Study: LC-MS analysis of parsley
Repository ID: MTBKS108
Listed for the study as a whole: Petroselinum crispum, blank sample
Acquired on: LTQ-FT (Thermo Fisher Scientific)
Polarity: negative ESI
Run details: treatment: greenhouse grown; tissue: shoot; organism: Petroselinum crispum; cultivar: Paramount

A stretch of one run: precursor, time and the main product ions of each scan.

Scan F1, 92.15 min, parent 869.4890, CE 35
379.1890 = 0.66
397.1825 = 0.72
399.2123 = 0.73
592.5626 = 1.00
593.4350 = 0.71
610.2515 = 0.38
611.1710 = 0.58
659.0709 = 0.77
677.1719 = 0.58
825.2568 = 0.42

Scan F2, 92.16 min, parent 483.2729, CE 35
153.0245 = 0.04
227.1077 = 0.04
255.2644 = 1.00
421.3748 = 0.02
423.4129 = 0.02
439.3935 = 0.02
465.4232 = 0.06

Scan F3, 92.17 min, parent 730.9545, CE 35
281.0518 = 1.00
331.0477 = 0.61
463.1240 = 0.61
479.1343 = 0.70
568.0845 = 0.45
573.6595 = 0.58
646.3472 = 0.45
684.4156 = 0.77
687.7498 = 0.67
712.7368 = 0.60

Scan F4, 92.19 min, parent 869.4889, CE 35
277.2130 = 0.41
287.1902 = 0.04
305.2442 = 0.06
379.1898 = 0.58
397.2429 = 1.00
415.1935 = 0.13
591.2571 = 0.99
609.2593 = 0.48
657.0361 = 0.53
675.1329 = 0.42

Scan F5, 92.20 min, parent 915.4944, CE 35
415.2556 = 0.99
521.1298 = 0.69
531.2057 = 0.65
633.6692 = 0.65
667.1284 = 0.92
826.4139 = 0.73
857.4955 = 0.99
871.3206 = 1.00
899.4682 = 0.88
906.2015 = 0.84

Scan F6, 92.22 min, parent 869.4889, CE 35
277.2038 = 0.50
379.1087 = 0.61
398.4136 = 0.70
399.3262 = 0.42
592.2326 = 0.74
593.3429 = 0.94
610.0826 = 0.52
658.1902 = 1.00
659.2264 = 0.56
677.4532 = 0.76

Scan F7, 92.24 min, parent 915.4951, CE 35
406.0475 = 0.20
459.7802 = 0.21
659.3515 = 0.52
788.8773 = 0.28
828.7032 = 0.25
855.4114 = 0.41
869.2656 = 1.00
871.5067 = 0.49
879.5864 = 0.25
897.1845 = 0.41

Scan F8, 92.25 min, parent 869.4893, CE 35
277.3205 = 0.37
305.2934 = 0.05
379.1481 = 0.66
397.1948 = 1.00
415.1969 = 0.19
591.2459 = 0.95
609.2324 = 0.53
656.5845 = 0.06
657.2169 = 0.41
675.1208 = 0.38

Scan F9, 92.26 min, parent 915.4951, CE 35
473.3129 = 0.70
478.9993 = 0.46
487.0529 = 0.58
601.3004 = 0.50
675.4001 = 0.85
735.3320 = 0.74
790.4081 = 0.45
843.8223 = 0.71
881.5627 = 1.00
894.4457 = 0.71

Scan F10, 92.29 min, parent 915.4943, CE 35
326.9302 = 0.43
499.3095 = 0.54
503.3665 = 0.46
605.4064 = 0.54
611.2921 = 0.38
769.3928 = 0.56
771.1980 = 1.00
788.3768 = 0.48
846.0672 = 0.38
875.2795 = 0.72

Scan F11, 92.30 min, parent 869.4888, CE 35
277.2266 = 0.36
278.3158 = 0.34
379.1947 = 0.98
397.1899 = 0.80
398.2778 = 0.66
591.2267 = 1.00
592.2955 = 0.99
610.2127 = 0.41
658.0411 = 0.66
676.0259 = 0.65

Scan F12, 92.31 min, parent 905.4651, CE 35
277.2502 = 0.17
379.2799 = 0.13
397.2477 = 0.12
591.1809 = 0.21
609.1242 = 0.08
635.4882 = 0.11
761.8657 = 0.04
842.9902 = 0.04
869.2742 = 1.00
885.1819 = 0.05

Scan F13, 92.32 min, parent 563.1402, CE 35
269.0446 = 1.00
311.2171 = 0.03
371.1693 = 0.02
431.1870 = 0.17
443.2316 = 0.06
545.3414 = 0.03

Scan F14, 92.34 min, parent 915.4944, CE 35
351.3293 = 0.27
369.6882 = 0.27
494.0638 = 0.23
621.4091 = 0.16
737.9277 = 0.14
853.6663 = 0.24
869.0740 = 1.00
869.6896 = 0.10
879.2817 = 0.13
897.5123 = 0.19

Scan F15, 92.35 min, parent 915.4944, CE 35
404.2322 = 0.40
592.1087 = 0.48
724.1644 = 0.32
743.7160 = 0.41
785.4817 = 0.70
851.6349 = 0.32
856.5128 = 0.36
866.3135 = 0.28
870.7148 = 1.00
896.0029 = 0.26

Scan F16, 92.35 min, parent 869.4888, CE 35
379.1610 = 0.56
380.1256 = 0.33
397.1486 = 0.62
591.2623 = 0.50
592.2671 = 1.00
609.1863 = 0.24
610.2819 = 0.34
657.1245 = 0.27
658.1639 = 0.34
824.3254 = 0.40

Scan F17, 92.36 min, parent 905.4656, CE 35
379.1541 = 0.16
397.1238 = 0.20
591.3286 = 0.15
609.2128 = 0.17
657.0625 = 0.15
675.2143 = 0.24
827.8580 = 0.33
847.3278 = 0.09
860.9326 = 0.20
869.2533 = 1.00

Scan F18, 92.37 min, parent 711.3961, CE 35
249.3080 = 0.09
433.3037 = 0.05
447.0588 = 0.02
636.9016 = 0.04
640.8633 = 0.04
647.6518 = 0.03
650.8940 = 0.06
653.5044 = 0.03
665.1716 = 1.00
693.5325 = 0.03

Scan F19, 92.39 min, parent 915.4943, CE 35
404.4424 = 0.27
649.9466 = 0.37
654.4744 = 0.26
862.5383 = 0.38
870.3438 = 1.00
871.9412 = 0.39
884.4413 = 0.35
895.5286 = 0.30
897.9650 = 0.23
898.7681 = 0.25

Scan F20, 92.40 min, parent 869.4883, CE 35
277.2322 = 0.37
379.0721 = 0.69
380.1500 = 0.30
397.1574 = 1.00
398.1869 = 0.49
591.2177 = 0.67
592.3141 = 0.63
609.0733 = 0.35
610.2151 = 0.48
658.2310 = 0.44

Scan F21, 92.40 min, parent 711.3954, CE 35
249.1338 = 0.05
415.2736 = 0.02
433.2191 = 0.05
626.9297 = 0.02
652.7101 = 0.03
665.1541 = 1.00
691.0861 = 0.03
692.7831 = 0.03
693.4688 = 0.06

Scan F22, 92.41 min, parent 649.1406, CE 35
460.7243 = 0.09
496.2783 = 0.06
545.7360 = 0.07
587.4522 = 0.10
589.5947 = 0.09
603.7039 = 0.08
604.7573 = 0.34
605.3658 = 1.00
630.6042 = 0.08
631.4846 = 0.14

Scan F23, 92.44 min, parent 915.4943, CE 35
404.4328 = 0.66
443.3947 = 0.29
483.5076 = 0.89
610.5922 = 0.37
668.0695 = 0.77
782.5877 = 0.78
812.0810 = 1.00
854.3466 = 0.72
856.2542 = 0.29
871.7708 = 0.87

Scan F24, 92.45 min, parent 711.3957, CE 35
279.3121 = 0.03
415.0328 = 0.03
433.3020 = 0.06
484.8610 = 0.03
665.2531 = 1.00
667.0903 = 0.05
693.3682 = 0.06

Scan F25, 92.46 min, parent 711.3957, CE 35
249.2054 = 0.06
433.4379 = 0.09
444.5404 = 0.04
459.2766 = 0.11
665.7189 = 0.24
666.3704 = 1.00
667.8470 = 0.06
668.4474 = 0.04
693.5454 = 0.11
694.3693 = 0.05

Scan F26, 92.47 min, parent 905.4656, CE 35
356.9534 = 0.06
379.2087 = 0.13
397.2079 = 0.27
591.0967 = 0.30
609.1705 = 0.19
656.9408 = 0.08
675.3787 = 0.06
869.2036 = 1.00
869.8078 = 0.07
887.3894 = 0.09

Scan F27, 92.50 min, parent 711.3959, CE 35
249.1856 = 0.05
293.0406 = 0.03
416.1678 = 0.03
433.0771 = 0.06
434.3315 = 0.04
665.5090 = 0.13
666.1854 = 1.00
666.8543 = 0.03
693.4299 = 0.08
694.4283 = 0.04

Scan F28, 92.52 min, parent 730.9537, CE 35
218.9870 = 0.46
281.1181 = 0.64
330.9979 = 0.91
531.0540 = 0.54
666.4910 = 0.75
670.2872 = 0.52
708.5305 = 0.46
712.5721 = 0.81
713.7306 = 1.00
714.5759 = 0.42

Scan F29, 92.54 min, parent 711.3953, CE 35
250.1662 = 0.06
415.6581 = 0.06
433.1091 = 0.04
459.3878 = 0.05
665.5055 = 0.20
666.3058 = 1.00
668.4464 = 0.05
680.4375 = 0.04
692.9149 = 0.09
694.2552 = 0.04

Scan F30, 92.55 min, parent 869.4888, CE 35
277.8741 = 0.64
379.2006 = 0.58
381.0726 = 0.94
397.3683 = 0.60
398.3167 = 0.45
591.5864 = 0.65
592.2697 = 0.54
593.3445 = 1.00
658.8126 = 0.45
825.1977 = 0.42

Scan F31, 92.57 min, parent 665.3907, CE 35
197.1851 = 0.87
249.2183 = 1.00
415.0291 = 0.73
429.4020 = 0.25
433.1309 = 0.75
605.6810 = 0.21
619.1646 = 0.23
621.1140 = 0.25
646.8768 = 0.33
647.5180 = 0.19

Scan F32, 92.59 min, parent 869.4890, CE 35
277.2635 = 0.37
379.2007 = 0.49
397.1974 = 0.62
415.0693 = 0.21
591.1759 = 1.00
609.2432 = 0.53
656.7303 = 0.14
657.3404 = 0.40
674.5340 = 0.14
675.3239 = 0.39

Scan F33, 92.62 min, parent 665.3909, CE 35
197.2201 = 0.56
249.2385 = 0.91
429.3883 = 0.20
433.2134 = 1.00
485.1347 = 0.26
619.2040 = 0.32
620.2363 = 0.20
621.1743 = 0.50
647.4177 = 0.89
660.6866 = 0.17

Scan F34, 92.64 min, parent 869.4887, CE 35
277.2024 = 0.32
379.1760 = 0.65
397.2203 = 0.67
415.2129 = 0.15
591.2894 = 1.00
609.3213 = 0.37
657.0443 = 0.33
675.2447 = 0.27
823.2577 = 0.11
848.9052 = 0.08

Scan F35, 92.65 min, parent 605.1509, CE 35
269.0355 = 1.00
311.1590 = 0.04
443.1068 = 0.06
455.2211 = 0.02
473.1641 = 0.36
545.1617 = 0.32
558.7851 = 0.02
563.2807 = 0.69
587.3488 = 0.03

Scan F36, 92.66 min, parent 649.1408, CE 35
385.4035 = 0.08
563.2983 = 0.10
589.3879 = 0.08
604.7382 = 0.63
605.4703 = 1.00
613.2825 = 0.12
629.0452 = 0.11
630.0141 = 0.09
631.1093 = 0.22
633.6183 = 0.09

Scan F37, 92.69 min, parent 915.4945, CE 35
351.2170 = 0.41
439.3799 = 0.46
451.1552 = 0.49
512.5435 = 0.51
827.6939 = 0.46
828.4720 = 0.65
855.3349 = 0.74
864.5782 = 0.77
879.4464 = 0.68
897.5062 = 1.00

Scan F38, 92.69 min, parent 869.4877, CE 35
277.2118 = 0.37
287.1689 = 0.10
379.2591 = 0.66
397.2219 = 0.94
415.1689 = 0.14
591.1618 = 1.00
609.3187 = 0.45
657.0384 = 0.48
675.1761 = 0.46
823.5120 = 0.10

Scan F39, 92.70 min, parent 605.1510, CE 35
268.9985 = 1.00
311.1246 = 0.07
443.2105 = 0.05
454.9658 = 0.02
473.2068 = 0.24
545.1818 = 0.34
563.2136 = 0.71
587.1628 = 0.03

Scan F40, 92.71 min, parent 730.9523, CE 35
268.9669 = 0.73
281.0428 = 0.71
318.9396 = 0.27
331.1004 = 0.77
475.4078 = 0.27
567.0812 = 0.41
580.7840 = 0.29
598.9980 = 0.30
669.2184 = 0.61
713.5564 = 1.00

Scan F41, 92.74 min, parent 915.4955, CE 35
343.1364 = 0.27
584.4826 = 0.21
585.3361 = 0.38
623.1425 = 0.37
639.4531 = 0.23
656.9863 = 0.22
695.0955 = 0.23
741.6802 = 0.19
871.0297 = 0.32
897.7928 = 1.00

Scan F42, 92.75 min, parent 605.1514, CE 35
269.0567 = 1.00
311.1819 = 0.05
443.0669 = 0.06
473.0887 = 0.28
545.2743 = 0.28
563.2599 = 0.60
587.3531 = 0.04

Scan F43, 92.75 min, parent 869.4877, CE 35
303.3799 = 0.66
379.0590 = 0.84
380.2197 = 0.46
397.2890 = 0.92
398.1304 = 0.32
590.8755 = 0.60
592.2469 = 1.00
610.2808 = 0.61
657.9235 = 0.90
676.3279 = 0.44

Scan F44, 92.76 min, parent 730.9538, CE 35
218.9221 = 0.64
281.0995 = 0.89
331.0340 = 1.00
369.0681 = 0.47
380.9882 = 0.93
419.2234 = 0.61
662.4881 = 0.57
684.2967 = 0.55
712.6380 = 0.77
713.3625 = 0.42

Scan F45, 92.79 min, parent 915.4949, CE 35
370.9777 = 0.64
617.5072 = 0.77
661.5425 = 0.61
780.5981 = 0.78
811.4620 = 0.40
841.3944 = 0.57
855.1964 = 0.54
869.6512 = 1.00
871.8077 = 0.52
897.3874 = 0.53

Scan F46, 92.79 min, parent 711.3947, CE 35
433.1203 = 0.08
457.2655 = 0.15
613.7186 = 0.07
639.6456 = 0.06
653.4673 = 0.08
665.2236 = 1.00
667.1928 = 0.15
687.8830 = 0.11
691.0078 = 0.07
693.6813 = 0.11

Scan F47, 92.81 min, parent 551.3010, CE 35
413.3693 = 0.06
431.2722 = 1.00
467.8008 = 0.05
489.5793 = 0.10
505.0364 = 0.13
515.2930 = 0.06
532.5840 = 0.11
533.6245 = 0.25
535.3706 = 0.05
537.2671 = 0.09

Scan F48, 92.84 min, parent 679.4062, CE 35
211.1245 = 1.00
249.2070 = 0.80
429.3298 = 0.21
447.0293 = 0.59
485.0817 = 0.23
605.2208 = 0.15
633.7390 = 0.10
635.2199 = 0.69
660.7736 = 0.22
661.4733 = 0.35

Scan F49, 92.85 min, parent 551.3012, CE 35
431.2816 = 1.00
467.3658 = 0.11
483.4344 = 0.10
489.5591 = 0.26
491.5802 = 0.21
493.3782 = 0.09
505.3060 = 0.08
507.2191 = 0.27
533.0053 = 0.24
533.6722 = 0.34

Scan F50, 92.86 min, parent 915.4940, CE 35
319.0952 = 0.55
434.4453 = 0.50
505.2621 = 0.54
655.7465 = 0.51
734.5079 = 0.39
752.0700 = 0.30
799.4559 = 0.50
810.6579 = 0.47
855.8549 = 1.00
869.2701 = 0.39

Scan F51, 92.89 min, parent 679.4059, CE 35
211.1225 = 1.00
249.2814 = 0.63
415.5084 = 0.11
429.0522 = 0.26
447.3133 = 0.53
605.3184 = 0.13
619.5051 = 0.11
635.2134 = 0.98
660.5423 = 0.13
661.5645 = 0.14

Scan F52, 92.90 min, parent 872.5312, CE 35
606.6755 = 0.04
763.9477 = 0.03
789.3585 = 0.05
804.2700 = 0.03
812.4768 = 1.00
818.3785 = 0.04
826.2498 = 0.60
828.2983 = 0.08
854.8248 = 0.02

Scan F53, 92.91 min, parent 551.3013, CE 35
413.3864 = 0.14
431.3525 = 1.00
483.3367 = 0.16
489.7136 = 0.42
491.3322 = 0.08
493.3143 = 0.08
506.5635 = 0.10
507.4599 = 0.20
532.7775 = 0.28
533.6425 = 0.38

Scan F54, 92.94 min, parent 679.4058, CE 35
211.0835 = 1.00
249.2194 = 0.77
415.3160 = 0.11
429.3894 = 0.46
443.2781 = 0.11
447.0861 = 0.48
484.9269 = 0.23
605.3068 = 0.20
635.1293 = 0.84
661.1439 = 0.46

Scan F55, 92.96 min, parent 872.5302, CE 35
551.0800 = 0.03
643.5856 = 0.02
812.4031 = 1.00
825.8082 = 0.03
826.4761 = 0.61
828.7916 = 0.07
854.1634 = 0.02
855.6898 = 0.03

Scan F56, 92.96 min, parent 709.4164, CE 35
277.2246 = 0.71
431.2905 = 0.39
449.3107 = 1.00
635.6183 = 0.10
649.6885 = 0.10
663.7881 = 0.10
665.1938 = 0.27
673.0975 = 0.13
690.8594 = 0.09
691.5173 = 0.19

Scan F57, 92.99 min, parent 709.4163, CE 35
253.1538 = 0.10
277.1717 = 0.49
279.1861 = 0.09
431.3911 = 0.29
449.2649 = 1.00
620.4235 = 0.11
665.0617 = 0.10
689.1799 = 0.09
690.9019 = 0.22
691.6474 = 0.20

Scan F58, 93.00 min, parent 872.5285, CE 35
325.2552 = 0.03
505.1407 = 0.03
555.1098 = 0.07
768.3619 = 0.04
811.8095 = 0.09
812.4247 = 1.00
826.4396 = 0.60
828.3478 = 0.04
836.6784 = 0.04
854.4227 = 0.04

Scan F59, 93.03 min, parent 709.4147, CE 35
213.1219 = 0.08
277.2542 = 0.79
431.1992 = 0.26
449.2685 = 1.00
625.2115 = 0.09
645.0912 = 0.11
664.6533 = 0.22
673.4301 = 0.11
691.0036 = 0.41
691.8521 = 0.13

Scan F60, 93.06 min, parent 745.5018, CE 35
255.2807 = 0.94
256.3039 = 0.22
279.3395 = 0.95
280.2321 = 0.36
391.2754 = 0.19
416.4578 = 0.24
509.5521 = 0.58
510.5371 = 0.20
682.1002 = 1.00
703.6520 = 0.20

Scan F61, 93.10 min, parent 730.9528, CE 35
218.9458 = 0.25
281.0609 = 0.53
331.0242 = 1.00
335.3577 = 0.24
530.8853 = 0.29
544.6783 = 0.37
670.6043 = 0.26
672.6234 = 0.24
712.3933 = 0.34
713.5059 = 0.35

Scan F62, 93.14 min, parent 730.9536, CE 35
269.2680 = 0.29
281.0268 = 0.52
325.2227 = 0.31
330.9727 = 0.35
381.0333 = 0.48
430.9670 = 0.40
583.2421 = 0.30
710.7715 = 0.30
712.2058 = 1.00
713.1874 = 0.68

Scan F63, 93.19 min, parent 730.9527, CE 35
281.2211 = 0.64
331.0223 = 1.00
381.0390 = 0.49
431.1649 = 0.37
647.0292 = 0.46
667.0278 = 0.53
684.3411 = 0.76
685.2194 = 0.42
713.1583 = 0.44
715.4831 = 0.66

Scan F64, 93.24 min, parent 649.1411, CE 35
569.8430 = 0.13
587.6005 = 0.30
594.3597 = 0.14
603.2381 = 0.12
603.8589 = 0.10
605.2670 = 1.00
613.4437 = 0.13
629.0831 = 0.16
630.6830 = 0.35
631.5954 = 0.55

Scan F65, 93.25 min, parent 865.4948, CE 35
328.1357 = 0.46
537.5350 = 0.41
609.3976 = 0.95
611.4710 = 0.42
805.1264 = 0.54
811.5558 = 0.39
818.8727 = 0.48
821.4492 = 0.53
847.1033 = 1.00
847.7619 = 0.48

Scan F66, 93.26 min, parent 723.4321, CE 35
255.2243 = 0.31
256.3117 = 0.27
483.3491 = 0.30
485.2800 = 0.28
662.8845 = 0.43
663.7139 = 0.37
677.1963 = 0.34
679.1036 = 1.00
704.6873 = 0.32
705.5387 = 0.75

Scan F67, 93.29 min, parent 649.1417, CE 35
497.3041 = 0.07
563.0114 = 0.07
587.7264 = 0.08
589.1658 = 0.10
602.9375 = 0.08
605.2228 = 1.00
613.4069 = 0.16
615.5183 = 0.09
630.3950 = 0.18
631.5095 = 0.28

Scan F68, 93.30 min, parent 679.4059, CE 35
211.1723 = 0.58
249.2669 = 0.40
429.3315 = 0.41
447.2448 = 0.45
595.3522 = 0.12
605.3692 = 0.16
633.1707 = 0.13
635.1266 = 1.00
659.9059 = 0.18
661.1577 = 0.58

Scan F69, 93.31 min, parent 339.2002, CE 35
170.0548 = 0.04
182.9913 = 1.00
184.0991 = 0.10
196.9713 = 0.04
198.0667 = 0.17
275.1932 = 0.07
277.2817 = 0.03
295.3119 = 0.15
321.3094 = 0.27
323.3347 = 0.03

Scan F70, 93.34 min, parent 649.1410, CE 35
527.1469 = 0.04
529.2012 = 0.06
555.1083 = 0.06
587.4343 = 0.05
589.0541 = 0.14
591.5909 = 0.05
600.9684 = 0.05
603.5664 = 0.11
605.2020 = 1.00
631.6042 = 0.14

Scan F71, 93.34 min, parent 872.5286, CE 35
454.3194 = 0.03
563.2598 = 0.03
592.5574 = 0.04
610.3615 = 0.04
689.1902 = 0.06
804.6287 = 0.02
812.4232 = 1.00
826.4717 = 0.69
828.2167 = 0.07
829.1640 = 0.03

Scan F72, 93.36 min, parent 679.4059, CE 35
211.1202 = 0.61
249.1663 = 0.20
279.2767 = 0.08
429.2570 = 0.18
447.2661 = 0.22
531.6799 = 0.08
605.1193 = 0.08
635.1945 = 1.00
660.7456 = 0.08
661.5051 = 0.35

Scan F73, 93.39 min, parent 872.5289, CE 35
456.5109 = 0.02
562.9567 = 0.05
564.4296 = 0.06
618.9961 = 0.02
670.8318 = 0.03
804.7116 = 0.03
812.3945 = 1.00
826.3294 = 0.71
828.4924 = 0.07
836.7410 = 0.03

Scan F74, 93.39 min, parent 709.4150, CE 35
277.2319 = 1.00
431.2037 = 0.12
449.3121 = 0.19
457.4307 = 0.12
592.9066 = 0.11
620.3790 = 0.11
663.6782 = 0.12
665.0657 = 0.11
690.4649 = 0.26
691.5483 = 0.27

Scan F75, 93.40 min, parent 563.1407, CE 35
269.0493 = 1.00
311.0419 = 0.04
431.2076 = 0.20
443.2678 = 0.07
519.3580 = 0.04
543.0554 = 0.03
545.1646 = 0.04

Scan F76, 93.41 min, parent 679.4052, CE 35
211.1619 = 0.55
249.2397 = 0.38
423.3314 = 0.07
429.3587 = 0.47
447.3210 = 0.34
605.0926 = 0.17
619.5168 = 0.09
635.1362 = 1.00
660.5132 = 0.11
661.5630 = 0.32

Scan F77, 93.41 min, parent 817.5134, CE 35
456.4608 = 0.10
463.7531 = 0.07
487.4946 = 0.14
537.2980 = 1.00
538.4019 = 0.15
561.3110 = 0.84
562.4257 = 0.08
771.2216 = 0.11
798.7123 = 0.17
799.4994 = 0.15

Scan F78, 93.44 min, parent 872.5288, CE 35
369.9701 = 0.02
812.4023 = 1.00
825.7736 = 0.10
826.5350 = 0.36
828.2702 = 0.06

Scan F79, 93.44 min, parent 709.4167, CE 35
277.1980 = 1.00
279.1060 = 0.12
431.1000 = 0.22
449.3004 = 0.32
663.0374 = 0.13
665.0125 = 0.17
673.3660 = 0.11
690.4484 = 0.08
691.0549 = 0.12
691.6564 = 0.23

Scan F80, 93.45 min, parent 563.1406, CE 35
269.0508 = 1.00
311.1412 = 0.06
431.2473 = 0.22
443.2045 = 0.04
479.4299 = 0.02
518.7949 = 0.03
519.5034 = 0.04
545.6207 = 0.03

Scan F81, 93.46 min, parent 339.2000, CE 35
183.0374 = 1.00
184.0840 = 0.10
197.1050 = 0.06
198.0192 = 0.11
253.2059 = 0.05
275.2820 = 0.06
279.1690 = 0.06
281.1364 = 0.06
295.1307 = 0.17
321.3836 = 0.27

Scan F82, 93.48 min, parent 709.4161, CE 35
277.3483 = 1.00
431.4068 = 0.23
449.2118 = 0.36
457.3641 = 0.14
563.1962 = 0.17
625.4434 = 0.21
662.4601 = 0.28
663.4284 = 0.15
664.9850 = 0.19
691.5260 = 0.24

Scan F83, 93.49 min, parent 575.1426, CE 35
457.2340 = 0.03
486.9601 = 0.02
501.0877 = 0.19
519.0712 = 0.06
530.3660 = 0.13
531.0721 = 1.00

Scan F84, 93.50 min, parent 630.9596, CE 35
279.3204 = 1.00
331.0618 = 0.20
546.5557 = 0.21
563.1830 = 0.19
584.0953 = 0.31
584.7113 = 0.17
586.6841 = 0.15
597.5285 = 0.29
612.7985 = 0.32
613.4903 = 0.22

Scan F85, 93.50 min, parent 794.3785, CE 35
464.2313 = 0.03
537.4214 = 0.03
748.4328 = 1.00

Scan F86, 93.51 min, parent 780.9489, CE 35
330.9349 = 0.30
495.2557 = 0.19
581.1661 = 0.23
622.6834 = 0.20
652.8851 = 0.24
690.4080 = 0.41
720.3745 = 0.23
734.5898 = 1.00
757.5909 = 0.29
762.6120 = 0.65

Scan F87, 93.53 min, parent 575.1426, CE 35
490.9319 = 0.02
501.1309 = 0.14
519.2128 = 0.11
520.3145 = 0.02
529.2930 = 0.04
531.1256 = 1.00
533.4478 = 0.03
556.1845 = 0.02
557.3375 = 0.04

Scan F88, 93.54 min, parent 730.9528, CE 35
219.0872 = 0.33
281.1480 = 0.59
331.0223 = 0.38
479.0397 = 0.30
666.9500 = 0.28
684.3793 = 0.54
685.4797 = 0.28
687.1611 = 0.39
712.4003 = 1.00
713.5191 = 0.42

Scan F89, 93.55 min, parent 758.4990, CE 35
507.2016 = 0.07
674.0407 = 0.14
680.1476 = 0.18
698.3425 = 0.07
712.5895 = 1.00
722.1324 = 0.06
728.0853 = 0.09
734.7847 = 0.08
739.0139 = 0.07
740.7952 = 0.07

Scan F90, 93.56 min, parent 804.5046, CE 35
528.2208 = 0.15
551.3271 = 0.15
636.4607 = 0.20
675.2172 = 0.27
759.3855 = 0.28
760.3368 = 0.65
762.0743 = 0.66
774.3055 = 0.20
788.4995 = 1.00
789.8589 = 0.28

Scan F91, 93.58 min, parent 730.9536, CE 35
281.0449 = 1.00
331.1082 = 0.43
381.0492 = 0.52
431.0862 = 0.44
545.1309 = 0.29
550.1559 = 0.32
685.1415 = 0.55
686.9291 = 0.47
711.0281 = 0.41
712.7579 = 0.36

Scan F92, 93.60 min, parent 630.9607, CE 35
269.1700 = 0.18
281.1512 = 0.42
368.1519 = 0.27
381.1254 = 0.43
559.5139 = 0.18
563.1846 = 0.59
584.7546 = 0.35
585.5589 = 0.16
611.1621 = 0.21
612.8192 = 1.00

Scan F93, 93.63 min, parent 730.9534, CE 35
269.0028 = 0.27
281.1497 = 0.54
331.0690 = 1.00
381.1007 = 0.93
517.6638 = 0.36
589.8090 = 0.44
663.2051 = 0.31
684.3597 = 0.49
692.1617 = 0.54
711.9991 = 0.46

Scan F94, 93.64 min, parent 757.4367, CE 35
243.1755 = 0.13
249.2365 = 0.18
329.1586 = 0.16
447.4053 = 0.19
591.3243 = 0.17
674.5397 = 0.13
679.1516 = 1.00
711.4703 = 0.40
713.6912 = 0.13
739.3699 = 0.50

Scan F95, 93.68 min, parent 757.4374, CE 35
242.9268 = 0.06
514.2040 = 0.10
593.5231 = 0.09
672.9915 = 0.10
679.1619 = 1.00
695.3925 = 0.06
713.2117 = 0.17
737.1931 = 0.10
738.5399 = 0.06
739.7315 = 0.09

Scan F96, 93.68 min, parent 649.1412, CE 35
535.7775 = 0.04
547.2969 = 0.04
562.2749 = 0.09
564.4116 = 0.06
569.5877 = 0.05
587.8796 = 0.05
605.1270 = 1.00
613.3722 = 0.05
628.6927 = 0.05
631.5468 = 0.15

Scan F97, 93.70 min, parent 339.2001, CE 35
182.9999 = 1.00
183.9911 = 0.08
197.0186 = 0.05
198.0656 = 0.12
238.9173 = 0.04
275.3019 = 0.05
279.0441 = 0.07
281.0591 = 0.03
311.3445 = 0.04
321.2689 = 0.38

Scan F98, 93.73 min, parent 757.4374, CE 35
267.0735 = 0.07
507.1345 = 0.07
538.7334 = 0.07
594.3242 = 0.06
597.4089 = 0.06
679.2548 = 1.00
683.4946 = 0.10
710.8510 = 0.13
737.1102 = 0.15
739.4083 = 0.18

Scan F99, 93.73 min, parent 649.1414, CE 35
519.6995 = 0.05
532.9818 = 0.05
568.6774 = 0.06
587.4350 = 0.11
588.5970 = 0.10
591.6188 = 0.15
603.5541 = 0.05
605.2032 = 1.00
613.5699 = 0.05
631.1351 = 0.25

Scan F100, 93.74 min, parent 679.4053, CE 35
211.1268 = 0.71
249.2552 = 0.61
415.3979 = 0.12
429.2560 = 0.30
447.1912 = 0.48
485.3124 = 0.11
605.4154 = 0.10
633.3832 = 0.15
635.1246 = 1.00
661.5378 = 0.21

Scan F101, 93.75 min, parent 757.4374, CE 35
377.3388 = 0.08
428.3370 = 0.10
669.8859 = 0.10
679.8306 = 1.00
680.6701 = 0.07
698.1329 = 0.18
712.3623 = 0.43
714.6768 = 0.15
735.1310 = 0.07
740.2805 = 0.16

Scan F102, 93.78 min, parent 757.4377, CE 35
374.1929 = 0.08
526.2902 = 0.08
575.9407 = 0.08
666.1598 = 0.07
680.2795 = 1.00
711.6035 = 0.10
712.5075 = 0.38
725.6398 = 0.09
738.4322 = 0.20
740.7797 = 0.08

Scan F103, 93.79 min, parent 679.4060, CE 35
211.1002 = 0.96
249.2867 = 0.91
429.3262 = 0.81
447.1725 = 0.92
485.0903 = 0.18
593.2515 = 0.28
617.5381 = 0.14
634.5125 = 0.16
635.2971 = 1.00
661.6232 = 0.59

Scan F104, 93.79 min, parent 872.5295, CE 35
742.6328 = 0.04
767.3433 = 0.02
788.7187 = 0.06
812.3576 = 1.00
826.3500 = 0.53
828.2329 = 0.04
848.8420 = 0.03

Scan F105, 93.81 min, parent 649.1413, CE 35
563.2784 = 0.05
587.1303 = 0.05
589.2990 = 0.06
602.8868 = 0.07
603.6679 = 0.13
605.1225 = 1.00
605.8878 = 0.07
621.5328 = 0.08
630.2143 = 0.07
631.4515 = 0.25

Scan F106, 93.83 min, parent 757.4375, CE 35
401.9955 = 0.16
653.4062 = 0.15
679.5927 = 0.49
680.2520 = 0.95
695.3350 = 0.16
702.5121 = 0.14
712.0714 = 1.00
712.7221 = 0.72
739.7357 = 0.17
755.7459 = 0.16

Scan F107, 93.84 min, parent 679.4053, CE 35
211.1303 = 1.00
249.2155 = 0.65
429.2654 = 0.58
447.1903 = 0.68
485.1683 = 0.13
591.5493 = 0.06
633.0475 = 0.08
635.1658 = 0.80
661.3345 = 0.20
662.0709 = 0.06

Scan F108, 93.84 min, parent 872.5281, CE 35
454.2792 = 0.03
504.7097 = 0.02
748.4822 = 0.03
767.7435 = 0.05
769.7675 = 0.02
803.4919 = 0.02
812.4686 = 1.00
826.4747 = 0.87
836.1779 = 0.03
854.4091 = 0.02

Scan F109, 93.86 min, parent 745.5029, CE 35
255.3038 = 0.65
256.2592 = 0.27
279.2556 = 1.00
280.3276 = 0.52
415.1801 = 0.17
507.5046 = 0.12
509.3829 = 0.27
510.4580 = 0.29
682.0447 = 0.20
701.9481 = 0.21

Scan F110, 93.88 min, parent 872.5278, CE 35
311.1673 = 0.03
332.2998 = 0.03
403.1254 = 0.02
607.0768 = 0.03
612.4148 = 0.04
613.6783 = 0.03
811.1973 = 0.04
812.4488 = 1.00
826.2830 = 0.54
828.8058 = 0.03

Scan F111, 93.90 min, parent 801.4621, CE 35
452.2378 = 0.60
457.0010 = 0.78
553.1997 = 0.40
628.6876 = 0.40
703.8340 = 0.65
727.8049 = 0.74
767.7969 = 0.48
781.0922 = 0.81
783.1131 = 1.00
783.9070 = 0.57

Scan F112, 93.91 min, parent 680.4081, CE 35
211.0551 = 1.00
212.0332 = 0.37
249.3068 = 0.50
250.2949 = 0.51
429.2342 = 0.54
447.2524 = 0.62
448.2324 = 0.33
636.1310 = 0.64
661.6924 = 0.44
662.6341 = 0.71

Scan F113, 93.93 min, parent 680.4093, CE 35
211.2045 = 1.00
212.1477 = 0.46
249.2361 = 0.45
429.2427 = 0.30
430.2703 = 0.24
447.2593 = 0.54
448.1747 = 0.42
633.6387 = 0.23
636.2772 = 0.52
661.6203 = 0.38

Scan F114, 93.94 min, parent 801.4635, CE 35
267.0155 = 0.49
532.3763 = 0.63
685.0593 = 0.88
699.8911 = 0.78
725.4476 = 0.53
757.2839 = 0.78
765.1773 = 0.51
780.4472 = 1.00
781.1401 = 0.64
783.8346 = 0.81

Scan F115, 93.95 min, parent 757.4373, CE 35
422.9987 = 0.17
611.2164 = 0.17
675.0822 = 0.17
681.0008 = 1.00
701.6290 = 0.26
712.5395 = 0.49
713.5455 = 0.58
715.7507 = 0.18
723.4429 = 0.24
741.0652 = 0.39

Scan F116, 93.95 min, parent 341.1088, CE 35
179.0548 = 0.57
183.1133 = 0.34
184.1413 = 0.25
185.1081 = 0.20
295.2388 = 0.20
297.3151 = 0.39
299.2709 = 0.21
322.2204 = 0.34
323.2180 = 1.00
324.1705 = 0.18

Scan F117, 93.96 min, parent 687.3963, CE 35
251.2919 = 0.30
373.0572 = 0.12
420.4786 = 0.11
531.4613 = 0.13
608.3515 = 0.12
626.4903 = 0.26
640.8981 = 0.69
641.6241 = 1.00
642.8873 = 0.15
669.1895 = 0.16

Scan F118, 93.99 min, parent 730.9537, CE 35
281.0400 = 0.44
331.1898 = 0.45
381.0201 = 1.00
431.0064 = 0.59
451.7194 = 0.26
643.6462 = 0.29
673.6392 = 0.22
680.5237 = 0.21
687.4566 = 0.64
712.3310 = 0.22
